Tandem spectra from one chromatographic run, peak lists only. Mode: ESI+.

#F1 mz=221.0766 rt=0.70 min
87.0271 76
107.0495 193
114.0380 268
122.0606 999
132.0453 120
133.0298 108
134.0596 105
146.0629 118
148.0750 165
158.0598 85
160.0426 108
163.0872 112
173.0719 216
179.0819 108

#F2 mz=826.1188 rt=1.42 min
146.0607 36
188.0713 366
204.0833 24
205.0966 162
206.0993 27
622.0290 999
623.0320 148
624.0371 27

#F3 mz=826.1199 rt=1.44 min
159.0944 29
188.0714 410
189.0771 35
205.0967 128
249.0612 20
622.0288 999
623.0373 162

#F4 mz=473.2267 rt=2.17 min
116.0720 141
133.0785 54
166.0516 56
180.0868 48
195.0759 720
213.0865 45
223.0723 999
224.0755 150
232.1445 43
242.0721 44
294.1464 121
322.1405 57

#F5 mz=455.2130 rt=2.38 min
116.0715 114
132.0656 30
166.0504 31
167.0829 32
179.0842 32
189.0857 44
195.0766 531
196.0805 75
223.0716 999
224.0732 170
232.1446 50
245.1507 41
294.1446 86
322.1393 51

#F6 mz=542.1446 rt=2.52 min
113.0351 107
114.0375 154
115.0416 23
120.0677 20
136.0750 25
160.0429 999
161.0468 95
162.0393 50
179.0827 22
207.0768 65
245.1123 28
274.1001 22
310.1047 31

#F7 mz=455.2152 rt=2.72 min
116.0717 151
120.0826 57
146.0479 42
160.0421 81
185.0568 45
195.0778 542
196.0777 41
217.0622 59
223.0723 999
224.0751 90
243.0438 42
294.1464 91
322.1395 105
349.0887 74

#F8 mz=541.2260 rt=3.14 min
70.0660 68
110.0723 76
116.0708 126
129.1030 72
143.0827 99
152.0802 68
157.0940 71
173.0944 94
183.1530 161
199.1104 87
211.1445 85
296.1233 67
335.0918 122
541.2244 999

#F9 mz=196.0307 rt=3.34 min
107.0501 244
125.0188 52
126.0014 39
135.0443 403
136.9324 42
153.0125 999
154.0113 60
181.0077 742
182.0110 70
183.0025 85
196.0313 76

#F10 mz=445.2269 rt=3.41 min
86.0962 74
184.0902 559
185.0979 312
186.1010 61
187.1472 50
188.1084 106
201.1173 86
202.1220 137
216.1387 999
217.1432 202
220.1354 47
342.1654 114
401.2358 218
402.2415 83

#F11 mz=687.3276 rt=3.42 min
104.0524 200
159.0589 362
173.0930 123
189.0715 144
206.1181 296
231.1705 199
234.1122 230
261.1249 140
267.1164 425
288.1365 166
293.0956 999
294.1005 153
392.1654 187
523.2639 144

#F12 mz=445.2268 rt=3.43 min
126.0251 52
173.0933 41
184.0904 497
185.0974 318
186.0950 51
188.1084 135
201.1171 119
202.1227 168
216.1390 999
217.1443 204
220.1350 46
342.1626 82
401.2383 233
402.2394 73

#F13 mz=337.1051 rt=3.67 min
135.1184 47
161.1348 52
173.0797 56
174.0943 71
188.1047 61
201.1130 72
202.1237 999
203.1283 134
216.1393 207
217.1391 54
218.1539 65
255.0640 408
256.0688 76
337.1074 59

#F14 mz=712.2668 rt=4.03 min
148.0030 10
409.2359 32
498.2300 13
532.2036 13
534.2499 80
535.2549 17
550.2148 464
551.2188 133
552.2156 37
568.2240 59
569.2289 22
696.3045 14
712.2668 999

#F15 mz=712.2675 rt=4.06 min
148.0066 31
201.1247 34
255.0639 85
274.0417 35
409.2381 52
534.2510 147
535.2449 46
536.2396 40
550.2155 586
551.2197 197
552.2241 55
554.2539 33
568.2322 81
712.2661 999

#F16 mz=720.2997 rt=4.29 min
126.0560 29
204.0877 80
520.2309 40
522.2263 316
523.2302 70
538.2614 53
540.2420 45
700.3226 51
714.2850 152
715.2902 39
716.2836 33
717.2849 175
718.2755 160
720.2987 999

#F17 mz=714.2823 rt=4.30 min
204.0903 26
411.2548 21
534.2154 17
536.2631 44
537.2581 17
552.2337 159
553.2324 98
554.2423 30
573.3118 16
574.3074 15
594.2578 13
698.3164 79
699.3247 21
714.2842 999

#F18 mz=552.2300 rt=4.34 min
148.0045 235
393.2388 91
411.2463 63
429.2636 132
482.2332 63
500.2419 231
501.2397 77
518.2522 207
519.2349 78
534.2278 79
535.2242 70
536.2394 324
537.2477 119
552.2307 999

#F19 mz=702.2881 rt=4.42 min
127.0400 62
347.0988 67
461.1276 52
522.2405 65
523.1397 78
537.2308 49
562.2514 47
592.2491 77
644.0015 78
698.2740 56
699.2978 494
699.8047 334
700.2869 247
702.2906 999

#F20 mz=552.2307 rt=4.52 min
411.2528 10
534.2180 24
536.2546 9
552.2307 999

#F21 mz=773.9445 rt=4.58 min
126.0225 37
208.0637 29
227.1442 34
319.2429 56
337.2536 249
338.2567 65
462.2681 999
463.2717 311
464.2691 89
480.2783 269
481.2816 85
498.2892 128
499.2920 40
516.2988 38

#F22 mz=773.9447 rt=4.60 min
126.0226 34
208.0644 28
227.1432 30
319.2433 65
337.2540 258
338.2570 67
462.2682 999
463.2717 309
464.2696 100
480.2780 264
481.2820 79
498.2888 134
499.2930 43
516.2997 41

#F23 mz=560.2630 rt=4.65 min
148.0049 52
290.2072 22
337.2528 86
434.2896 43
504.2269 31
506.2325 47
507.2347 31
524.2473 59
525.2441 34
541.2392 26
554.2499 53
557.2450 97
558.2406 161
560.2644 999

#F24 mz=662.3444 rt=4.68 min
126.0225 89
208.0647 62
227.1790 27
241.1949 30
319.2423 39
337.2530 191
338.2570 60
355.2648 38
462.2680 999
463.2711 280
464.2695 78
480.2777 204
481.2809 60
482.2825 21

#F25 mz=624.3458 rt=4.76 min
393.9720 28
455.9884 28
475.9943 24
477.9907 52
540.0069 121
558.0180 40
622.0294 999

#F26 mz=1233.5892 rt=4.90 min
109.0293 364
127.0361 163
139.0390 72
169.0502 999
170.0510 106
187.0624 87
229.0720 434
289.0906 434
421.1306 98
421.3437 228
439.3554 380
440.3615 80
457.3637 176
458.3666 137

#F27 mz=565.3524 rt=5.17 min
85.0297 128
126.0226 316
144.1008 144
161.1358 43
251.2392 57
279.2348 44
297.2440 79
315.2516 177
386.2355 102
404.2427 64
439.3547 136
440.3378 727
441.3415 260
565.3500 999

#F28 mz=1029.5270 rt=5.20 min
129.0517 55
141.0186 117
149.1369 63
177.1645 61
189.1675 56
217.1989 75
305.0854 63
405.3440 137
423.3610 999
424.3696 304
425.3694 57
527.3718 110
581.3889 88
599.3896 95

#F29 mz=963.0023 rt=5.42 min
85.0283 90
97.0272 66
129.0548 91
147.0653 262
423.3598 108
441.3763 122
491.2429 91
491.7400 123
500.2444 139
500.7474 75
507.1349 999
508.1476 143
835.4175 67
962.9907 64

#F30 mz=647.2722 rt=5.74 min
190.0873 63
255.1174 96
287.1410 56
299.1397 999
300.1420 254
301.1157 106
326.1283 67
327.1392 122
329.1454 77
441.1691 122
443.1820 193
515.2289 68
644.0115 55
647.2734 467

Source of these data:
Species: Acinonyx jubatus
Instrument: maXis
Preparation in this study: Fecal samples dried, extracted with cold 50% methanol, homogenized and centrifuged. UHPLC with a Kinetex C18 column, water/acetonitrile with 0.1% formic acid gradient, Bruker maXis Q-TOF, positive mode data-dependent MS/MS.
Extract: 50% methanol
Treatment: beef-only diet
Material: feces
Method: C18 UHPLC, maXis Q-TOF, positive mode
Project: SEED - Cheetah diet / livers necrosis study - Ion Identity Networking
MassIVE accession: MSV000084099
